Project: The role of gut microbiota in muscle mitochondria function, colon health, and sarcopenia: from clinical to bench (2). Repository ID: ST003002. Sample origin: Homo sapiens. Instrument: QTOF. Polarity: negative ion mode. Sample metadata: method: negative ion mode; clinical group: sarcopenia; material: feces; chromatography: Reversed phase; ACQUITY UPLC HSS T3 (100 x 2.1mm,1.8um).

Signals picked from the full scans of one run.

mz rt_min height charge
219.845 7.39 2.7e3 -
243.899 7.40 2.4e4 -
245.895 7.40 7.5e3 -
197.906 7.40 4.0e3 -
221.843 7.40 1.9e3 -
199.902 7.40 1.6e3 1
482.288 7.40 1.4e3 1
209.949 7.41 6.6e4 1
182.929 7.41 1.5e3 -
146.966 7.42 7.0e3 -
216.880 7.42 7.0e3 -
143.868 7.42 5.5e3 -
145.865 7.42 5.3e3 -
225.926 7.42 5.3e3 -
218.876 7.42 4.9e3 -
191.858 7.42 3.8e3 -
115.921 7.42 2.5e3 -
147.861 7.42 2.0e3 -
164.837 7.42 1.8e3 -
170.887 7.42 3.9e3 -
189.861 7.42 3.6e3 -
172.884 7.42 2.9e3 -
161.914 7.42 1.6e3 -
134.894 7.45 8.1e3 1
391.285 7.46 8.2e4 1
427.261 7.46 2.0e4 1
783.576 7.46 1.3e4 1
454.279 7.46 3.1e3 1
476.261 7.46 1.9e3 -
424.246 7.54 2.7e3 -
476.262 7.54 2.2e3 1
391.285 7.55 1.1e5 1
427.261 7.55 3.5e4 1
783.576 7.55 2.2e4 1
552.125 7.55 1.6e3 1
454.279 7.55 1.5e3 -
61.989 7.57 8.1e3 -
437.239 7.57 6.0e3 1
374.244 7.57 1.5e3 -
239.129 7.60 1.8e3 -
